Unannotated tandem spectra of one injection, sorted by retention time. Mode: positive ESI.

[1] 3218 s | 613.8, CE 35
```
199.1:23
206.3:31
278.4:35
280.9:20
283.2:22
306.4:25
307.3:44
308.8:21
313.0:17
325.1:29
335.2:17
361.5:18
376.1:50
408.9:21
415.3:32
509.7:18
535.7:17
555.4:47
568.6:80
585.6:38
595.3:100
604.3:27
```

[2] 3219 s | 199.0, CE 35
```
66.9:26
68.9:54
71.9:28
81.0:64
82.9:92
83.9:18
85.9:15
92.9:50
94.9:56
96.9:100
99.9:47
107.0:49
109.0:19
110.9:67
114.1:21
121.0:46
124.8:18
128.0:37
157.9:100
163.0:38
171.1:15
181.1:73
```

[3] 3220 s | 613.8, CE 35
```
198.9:15
285.5:20
305.4:41
306.5:15
307.6:100
308.4:36
309.2:31
315.2:17
333.3:21
349.4:31
397.1:21
415.3:22
416.4:15
455.0:61
473.2:18
477.1:32
556.6:16
567.2:37
585.0:27
595.3:39
596.0:54
600.4:18
```

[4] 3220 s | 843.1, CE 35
```
706.8:36
796.2:20
801.2:100
805.3:17
806.9:95
810.1:24
816.8:37
824.9:85
825.6:26
833.0:43
841.6:20
```

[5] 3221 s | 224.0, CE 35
```
182.8:100
200.7:9
206.3:5
207.0:13
208.1:5
```

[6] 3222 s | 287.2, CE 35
```
111.0:4
121.0:5
136.8:5
147.1:5
170.9:4
174.9:6
177.1:6
181.1:4
198.9:4
213.2:7
215.2:4
224.9:5
227.1:7
231.4:6
237.3:5
241.2:4
243.2:4
245.3:8
246.0:29
251.0:9
255.2:11
269.1:100
```

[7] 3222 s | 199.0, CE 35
```
66.9:10
68.8:42
71.8:16
78.9:14
80.9:46
83.0:84
92.9:31
94.9:26
96.9:63
99.9:34
106.9:43
107.9:12
109.0:13
110.9:49
114.0:14
120.9:35
124.9:14
128.0:20
157.8:100
163.1:27
180.2:19
181.1:44
```

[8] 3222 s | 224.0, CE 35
```
182.9:100
200.9:5
206.0:6
207.1:11
208.0:6
```

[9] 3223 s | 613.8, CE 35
```
177.0:13
305.3:34
307.3:66
349.3:33
353.3:25
356.0:14
359.7:15
406.2:20
415.2:15
455.1:28
462.9:11
467.9:11
471.3:21
495.5:12
500.6:16
509.3:18
517.3:19
593.3:11
595.1:64
596.3:100
597.1:27
607.4:11
```

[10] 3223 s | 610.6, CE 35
```
205.2:65
227.0:34
269.5:31
280.8:19
283.5:44
306.6:27
312.4:28
370.9:49
390.2:29
408.8:33
461.9:81
497.8:36
498.8:57
499.8:25
504.2:61
565.4:59
568.3:39
572.0:34
592.4:100
593.5:46
598.2:63
601.3:66
```

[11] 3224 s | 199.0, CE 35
```
68.8:54
71.9:20
76.9:18
80.9:43
82.9:100
93.0:47
94.9:44
96.0:18
97.0:95
98.1:23
100.0:26
107.0:49
110.9:56
114.1:36
121.0:46
122.0:20
125.0:20
128.1:31
135.0:20
158.0:90
163.1:33
181.0:65
```

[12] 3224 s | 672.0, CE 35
```
236.9:18
264.8:17
325.3:41
332.9:30
349.0:30
415.3:100
455.0:60
473.3:23
489.1:24
561.2:24
565.1:38
569.0:25
608.4:26
613.8:24
618.9:19
621.8:46
625.5:45
627.3:23
635.9:28
640.2:33
654.4:45
663.1:51
```

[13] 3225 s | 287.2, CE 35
```
95.0:3
101.0:4
107.1:3
147.1:4
149.1:11
159.0:3
163.1:4
175.1:10
185.0:5
187.1:5
199.0:9
223.1:3
225.0:6
231.0:3
241.0:6
245.9:37
251.0:5
255.1:7
259.0:7
269.1:100
270.1:7
272.2:4
```

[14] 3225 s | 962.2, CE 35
```
621.4:61
767.8:23
849.7:100
911.4:70
917.4:37
936.6:28
943.1:54
962.5:78
```

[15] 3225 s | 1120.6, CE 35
```
678.0:28
766.0:8
878.1:47
889.9:34
989.9:100
1028.7:10
1102.3:9
1103.1:8
```

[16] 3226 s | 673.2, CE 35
```
223.0:14
282.3:20
297.2:13
333.6:17
371.4:19
456.5:26
485.4:12
514.3:25
541.6:37
543.1:18
551.1:76
568.3:12
594.8:18
609.3:25
617.9:15
620.4:22
627.2:92
632.1:13
637.2:53
641.1:29
651.4:57
654.9:100
```

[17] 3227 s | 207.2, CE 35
```
88.8:21
107.0:2
123.1:3
133.0:60
145.0:31
149.0:3
151.0:100
161.1:4
165.1:3
166.0:5
178.9:4
189.1:8
```

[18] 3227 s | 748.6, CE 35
```
234.1:22
407.0:15
562.3:33
614.8:50
620.6:63
634.8:42
683.7:18
692.2:14
703.7:11
712.0:38
729.8:14
731.0:22
732.7:43
739.2:100
748.7:43
```

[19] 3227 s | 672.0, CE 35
```
221.0:27
265.2:100
309.4:49
327.0:25
336.3:13
367.8:14
384.9:19
407.8:41
449.4:18
454.5:24
455.2:35
466.9:15
473.2:50
513.8:34
567.7:23
568.7:14
605.2:16
614.2:15
635.3:26
653.4:40
655.2:19
661.9:18
```

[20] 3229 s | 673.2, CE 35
```
264.9:15
285.4:17
308.8:13
382.0:25
415.0:11
476.7:18
483.6:11
513.2:12
571.8:27
592.5:12
626.6:21
627.4:19
644.8:11
645.9:15
652.3:10
654.2:34
655.5:100
```

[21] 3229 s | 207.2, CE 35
```
88.9:22
100.8:2
106.9:2
133.0:51
137.0:3
145.0:29
149.0:3
151.0:100
165.1:4
165.8:8
178.9:3
189.0:9
```

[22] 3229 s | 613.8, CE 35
```
285.1:13
305.5:24
307.2:45
308.4:39
349.4:13
371.4:21
379.3:13
388.1:14
396.9:10
411.4:14
415.3:21
455.2:23
471.2:29
527.5:10
537.7:15
567.1:12
568.6:22
571.8:20
589.6:13
595.2:100
596.3:20
613.6:44
```

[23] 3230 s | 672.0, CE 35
```
265.2:18
299.4:35
318.2:16
352.7:43
366.9:18
385.0:18
425.3:31
440.3:28
455.4:53
457.2:34
473.4:33
531.4:23
550.8:15
567.8:100
576.7:40
583.2:47
625.8:33
633.0:14
635.9:60
645.0:59
653.9:83
662.7:29
```

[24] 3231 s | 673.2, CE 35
```
205.4:45
265.9:31
335.5:37
338.4:62
359.3:53
382.1:47
415.2:25
469.0:29
541.1:16
547.8:70
576.8:22
595.4:40
626.6:50
627.6:82
629.8:45
637.8:100
658.4:86
659.2:76
673.4:48
```

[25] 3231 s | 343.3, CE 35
```
294.3:2
307.3:4
325.3:100
```

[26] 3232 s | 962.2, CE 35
```
695.2:14
789.6:42
824.7:24
916.5:21
918.4:31
943.1:100
```

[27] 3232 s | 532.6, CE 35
```
175.0:5
235.2:4
267.9:14
282.3:100
283.3:17
293.3:6
383.4:7
392.2:6
398.0:11
403.2:6
409.5:7
420.0:8
430.5:6
474.9:9
480.1:5
487.2:6
491.9:7
497.1:20
514.4:44
515.3:48
518.0:5
532.6:19
```

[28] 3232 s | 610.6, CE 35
```
305.3:14
332.8:42
355.1:30
377.3:9
447.2:8
459.6:14
463.2:12
506.4:24
510.3:14
537.0:12
551.1:17
552.2:19
565.3:10
572.0:22
575.0:40
579.3:15
582.5:29
590.2:24
592.5:100
593.4:62
595.7:11
610.3:19
```

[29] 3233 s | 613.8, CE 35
```
199.5:23
305.1:29
306.6:100
307.3:38
308.2:28
324.3:20
327.2:27
349.2:31
357.3:19
415.5:41
436.9:19
443.1:21
455.1:63
466.5:17
473.2:26
567.4:47
568.1:26
590.3:27
594.8:35
595.7:23
596.3:97
613.4:23
```

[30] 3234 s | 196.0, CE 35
```
80.9:5
88.7:4
90.0:3
107.1:3
134.0:7
137.0:10
138.0:10
139.0:37
144.9:3
149.8:4
151.4:3
152.1:6
154.8:100
160.8:4
167.0:7
168.0:8
172.2:3
175.3:17
177.9:17
179.2:3
184.4:3
186.4:5
```

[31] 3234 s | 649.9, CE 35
```
261.0:22
276.6:24
383.4:24
393.5:48
456.8:29
501.9:40
544.0:17
576.4:41
585.3:9
591.5:52
596.2:28
599.4:28
603.5:22
607.1:35
621.9:25
630.1:31
632.0:100
632.6:8
649.6:28
```

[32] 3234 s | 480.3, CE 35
```
227.9:13
254.3:27
279.4:23
283.7:15
339.2:12
346.2:9
375.1:23
394.2:12
406.9:35
416.8:40
418.8:19
423.2:35
434.3:13
435.0:19
437.0:29
438.6:20
446.0:8
448.7:13
451.9:43
462.3:46
463.2:100
470.6:10
```

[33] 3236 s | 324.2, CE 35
```
212.1:4
268.1:100
```

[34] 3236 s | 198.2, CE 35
```
66.8:15
68.9:54
70.9:12
71.8:22
78.9:31
80.9:60
82.8:100
85.9:19
92.8:43
94.9:44
96.9:89
99.9:28
106.9:68
110.9:45
114.0:37
120.9:59
125.0:17
128.0:28
134.9:16
156.1:13
163.1:20
180.0:26
```

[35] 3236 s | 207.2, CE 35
```
88.9:23
101.0:2
106.9:3
119.0:3
132.9:52
145.0:31
150.9:100
161.1:4
163.0:3
165.0:2
165.8:7
179.0:4
189.0:11
```

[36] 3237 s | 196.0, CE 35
```
68.7:3
70.0:2
71.9:2
96.8:3
136.1:3
136.9:3
138.0:9
139.0:26
151.9:6
154.9:100
161.1:3
168.1:5
175.3:9
177.9:16
179.1:9
184.3:5
```

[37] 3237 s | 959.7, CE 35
```
719.5:44
831.1:13
910.6:15
930.2:100
940.7:51
```

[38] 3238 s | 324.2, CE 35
```
212.0:4
268.1:100
```

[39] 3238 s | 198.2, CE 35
```
66.8:17
68.9:58
71.9:20
78.9:29
80.9:56
82.9:100
85.9:19
92.9:50
94.9:42
96.9:99
99.9:31
107.0:49
111.0:46
113.9:47
121.0:59
125.0:17
128.0:24
135.0:19
142.0:14
156.0:18
163.0:20
180.1:25
```

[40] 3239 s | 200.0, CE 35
```
83.9:2
96.9:3
158.9:100
182.0:5
```

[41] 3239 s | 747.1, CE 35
```
351.2:6
365.0:23
367.2:15
415.7:40
442.2:12
459.1:14
473.2:12
503.2:25
530.3:17
568.2:35
581.4:18
587.7:14
631.3:19
701.7:9
702.9:7
705.6:8
711.7:20
714.2:11
727.1:10
728.2:75
733.7:21
737.4:100
```

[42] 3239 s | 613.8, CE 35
```
205.0:25
207.2:13
221.2:23
305.6:16
306.3:8
307.3:100
308.4:32
349.4:32
352.9:22
397.1:8
415.2:34
454.9:53
509.5:7
542.0:10
554.3:12
567.5:21
577.0:25
585.1:17
595.4:95
596.1:57
605.2:16
613.7:8
```

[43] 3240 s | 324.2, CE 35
```
212.0:3
268.1:100
```

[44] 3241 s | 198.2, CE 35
```
66.9:17
68.9:44
70.9:12
71.9:13
78.9:17
80.9:40
82.9:93
84.9:14
85.9:20
92.9:45
94.9:44
97.0:100
100.0:33
107.0:55
108.9:13
111.0:38
114.0:35
121.0:47
124.9:14
128.0:27
135.0:13
180.1:22
```

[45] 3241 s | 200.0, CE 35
```
83.9:3
97.9:2
158.8:100
181.4:2
182.1:6
```

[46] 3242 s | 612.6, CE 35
```
205.8:31
230.5:22
259.4:24
298.8:19
305.5:100
307.2:29
337.1:25
352.2:24
356.9:36
395.2:18
515.8:19
532.4:45
553.9:31
566.0:31
567.7:37
568.6:19
584.4:19
589.0:28
591.6:26
594.2:30
595.0:56
595.6:23
```

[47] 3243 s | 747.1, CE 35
```
221.1:25
309.8:58
326.2:38
421.3:41
455.2:16
459.5:22
460.4:19
474.3:28
486.4:18
586.9:57
588.1:84
633.0:63
633.8:35
637.0:16
645.3:100
665.9:21
700.5:21
701.7:29
729.4:79
```

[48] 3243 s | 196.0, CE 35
```
80.8:2
88.9:6
89.9:2
94.9:3
108.9:2
118.9:4
121.1:4
133.9:5
137.2:5
138.0:19
138.9:48
149.9:4
152.1:8
154.9:100
160.9:4
165.9:2
168.2:3
172.6:8
175.3:15
177.9:28
179.0:7
184.3:10
```

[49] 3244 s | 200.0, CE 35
```
83.0:4
93.0:2
97.9:2
99.9:3
108.2:2
158.9:100
182.0:4
```

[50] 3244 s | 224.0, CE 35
```
182.8:100
200.8:5
206.1:4
207.1:10
208.0:8
```

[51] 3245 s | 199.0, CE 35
```
68.9:54
78.8:23
80.9:64
82.0:21
82.8:100
86.0:23
92.9:48
94.9:38
96.2:24
96.9:100
99.9:40
106.8:67
109.0:20
111.0:68
114.0:32
121.0:70
124.9:22
128.0:31
157.3:47
158.0:74
163.0:30
181.0:69
```

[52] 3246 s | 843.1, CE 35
```
280.2:44
314.4:41
408.8:56
488.3:35
601.2:94
645.6:58
649.3:22
690.7:44
760.0:56
796.2:80
804.2:53
806.7:87
823.0:82
825.2:100
830.8:52
```

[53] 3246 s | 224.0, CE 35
```
182.9:100
200.9:8
206.1:3
207.0:11
208.1:11
```

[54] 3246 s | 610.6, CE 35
```
253.5:24
255.5:11
262.9:17
283.4:10
303.4:18
305.2:32
314.6:9
350.9:33
355.1:23
355.8:10
357.2:10
442.1:57
452.3:21
475.3:12
551.1:20
567.0:22
574.5:15
583.0:19
592.5:9
593.1:100
600.4:23
610.6:11
```

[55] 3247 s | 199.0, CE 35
```
68.9:47
70.9:23
71.9:21
78.9:26
80.9:37
82.1:15
82.9:79
92.9:49
95.0:54
95.8:16
96.9:98
100.0:30
107.0:58
111.0:64
113.9:35
120.9:37
128.0:31
139.0:18
157.0:16
157.8:100
163.1:26
181.0:45
```

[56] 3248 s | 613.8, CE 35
```
268.2:27
305.4:57
306.2:77
307.5:57
308.3:42
309.4:23
325.2:29
333.6:53
349.6:100
360.1:20
397.4:90
399.1:20
437.2:26
455.2:49
459.0:31
497.5:67
534.8:21
567.1:79
568.5:49
581.9:73
584.6:27
596.6:24
```

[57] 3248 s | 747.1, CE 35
```
222.8:19
328.0:15
369.2:51
409.7:37
442.0:24
473.0:12
512.2:17
548.6:13
588.4:65
610.6:13
612.4:56
613.2:15
661.9:22
673.6:18
682.5:47
690.0:20
711.0:58
726.6:26
728.8:100
732.4:36
```

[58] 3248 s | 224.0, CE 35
```
179.6:2
182.9:100
200.9:6
206.1:5
207.0:12
208.1:9
```

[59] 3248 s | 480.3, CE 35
```
204.9:9
222.9:22
228.9:17
251.8:22
255.2:12
284.5:12
294.2:11
351.1:12
352.0:9
401.0:11
407.3:15
417.0:19
426.0:11
434.8:12
435.4:32
436.4:12
444.1:34
449.2:12
452.7:21
462.1:61
463.1:100
471.0:25
```

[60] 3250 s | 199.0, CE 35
```
69.0:40
70.9:15
71.9:16
78.9:23
80.9:47
82.9:97
83.8:19
86.0:18
92.9:35
95.0:46
97.0:96
100.0:29
107.0:47
111.0:72
113.9:28
121.0:55
125.0:15
128.0:26
156.1:16
157.9:100
163.0:24
181.1:56
```

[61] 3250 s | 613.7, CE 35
```
248.2:16
251.9:13
281.3:11
305.3:43
307.2:44
308.8:29
349.3:30
353.2:39
357.2:34
443.4:16
455.1:42
467.1:18
492.1:16
533.5:21
567.9:33
569.7:14
572.1:27
577.4:27
578.4:29
588.5:15
594.9:44
596.0:100
```

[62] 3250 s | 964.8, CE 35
```
659.3:100
830.6:49
921.1:60
```

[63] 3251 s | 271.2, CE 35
```
135.1:5
147.0:14
154.8:3
165.0:4
169.1:3
171.0:5
173.1:3
175.1:4
189.0:7
197.2:6
209.3:3
211.0:18
213.1:3
215.1:11
225.0:4
226.6:4
229.2:19
230.1:8
235.1:8
243.2:5
253.1:100
271.1:7
```

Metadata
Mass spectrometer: LTQ-FT (Thermo Fisher Scientific)
Sample: a blank or control run
Title: LC-MS analysis of 15 vegetables and fruits
